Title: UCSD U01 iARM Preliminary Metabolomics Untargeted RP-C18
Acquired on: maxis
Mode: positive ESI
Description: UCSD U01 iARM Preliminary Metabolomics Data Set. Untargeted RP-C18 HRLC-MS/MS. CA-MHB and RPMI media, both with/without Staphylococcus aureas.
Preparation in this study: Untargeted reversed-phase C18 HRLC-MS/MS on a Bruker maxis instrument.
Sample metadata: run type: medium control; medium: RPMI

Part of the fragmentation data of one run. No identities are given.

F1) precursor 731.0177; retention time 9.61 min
728.992|26.9,728.492|33.3,727.974|33.7,727.482|59.5,704.954|24.6,704.464|27.7,303.173|31.4,295.182|32.2,244.853|25.8,225.884|32.2,205.109|27.7,188.112|26.5,157.123|100.0,115.079|28.4,108.087|28.4,99.084|49.2,87.049|31.1,80.952|23.9

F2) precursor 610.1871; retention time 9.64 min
418.997|17.5,415.037|20.0,357.071|33.4,356.072|33.2,355.071|100.0,344.977|12.4,300.063|11.6,299.062|51.0,286.017|20.3,285.011|40.6,281.052|11.9,267.001|12.0,240.098|22.0,239.096|64.9,225.047|16.5,221.088|22.2,167.057|22.5,149.047|19.3

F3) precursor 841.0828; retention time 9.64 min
765.493|22.5,457.272|17.6,417.244|19.3,342.204|16.8,341.197|16.8,319.210|20.3,261.169|17.0,229.147|25.4,206.149|16.2,204.131|23.4,203.127|100.0,200.121|45.5,184.053|17.4,175.135|15.8,145.089|17.0,117.092|25.6,87.046|53.1,82.039|19.3

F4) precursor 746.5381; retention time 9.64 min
607.383|17.3,551.499|18.8,429.284|30.7,371.244|25.9,322.919|19.0,273.193|15.6,244.168|18.5,220.957|16.3,215.164|48.5,213.117|15.4,203.906|17.1,195.004|100.0,186.127|17.8,177.119|18.5,158.129|17.1,157.122|32.9,113.070|16.6,105.046|17.3

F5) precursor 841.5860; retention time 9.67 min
823.528|48.8,820.557|37.6,591.369|55.2,533.330|45.6,475.297|56.4,417.244|50.8,342.200|30.0,287.196|30.4,255.156|46.0,247.166|28.8,233.176|96.8,229.142|46.0,229.085|28.8,215.171|29.2,203.129|54.8,200.126|55.2,99.082|31.6,87.047|100.0

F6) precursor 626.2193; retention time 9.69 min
624.033|46.1,623.035|100.0,541.005|18.3,429.086|16.1,371.100|19.9,359.026|21.8,356.068|13.3,355.069|21.6,331.951|15.7,311.954|18.5,300.065|17.1,299.063|18.7,285.015|15.5,256.812|14.3,225.044|19.9,223.064|30.2,181.954|19.0,181.085|14.2

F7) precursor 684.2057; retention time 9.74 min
430.092|17.1,429.088|36.4,418.995|18.3,361.031|30.4,360.033|34.2,359.030|100.0,357.068|24.5,355.071|76.8,341.020|28.4,299.064|30.1,285.012|18.6,239.097|31.9,225.042|47.9,223.068|20.0,221.087|22.7,167.059|31.2,149.045|34.5,119.086|19.8

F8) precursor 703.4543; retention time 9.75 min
703.457|100.0,701.539|9.1,700.445|11.2,588.825|7.7,501.334|8.2,443.786|10.4,397.048|7.8,359.022|8.1,304.032|8.4,267.897|9.0,234.177|8.4,213.009|9.9,200.852|8.1,200.128|10.6,157.127|9.9,119.085|11.7,107.969|10.4,106.969|9.2

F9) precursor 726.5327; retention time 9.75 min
704.451|14.3,682.474|15.6,547.408|13.4,426.992|11.3,413.320|15.8,362.902|11.5,258.168|14.0,242.850|17.0,203.128|17.4,178.125|12.7,133.083|11.8,129.052|11.3,120.089|28.3,119.087|100.0,117.091|14.9,115.074|12.4,92.059|17.6,87.048|22.8

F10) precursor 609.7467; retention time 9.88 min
609.747|100.0,557.796|19.3,553.396|16.0,525.857|16.6,506.407|17.1,445.280|16.4,371.229|28.1,360.149|17.7,355.082|24.9,299.054|17.5,233.173|22.5,216.922|19.1,208.892|20.4,206.892|22.2,184.887|18.4,175.134|26.7,138.922|16.6,117.092|22.2

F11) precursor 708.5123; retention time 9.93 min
706.479|7.5,665.462|14.6,664.456|39.2,663.453|76.5,609.398|15.3,608.396|38.6,607.470|7.6,607.391|93.7,553.339|9.3,552.331|33.2,551.398|4.3,551.328|100.0,497.266|7.1,496.268|28.8,495.265|96.5,440.205|6.8,439.201|23.8,383.145|4.4

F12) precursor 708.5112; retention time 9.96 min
665.473|8.1,664.454|46.9,663.452|89.2,609.400|10.8,608.393|41.6,607.388|85.2,553.335|8.0,552.332|36.0,551.394|5.4,551.328|100.0,497.270|4.2,496.268|28.7,495.265|79.7,440.206|4.1,439.202|11.7,383.142|7.7,226.950|7.3,216.924|3.8
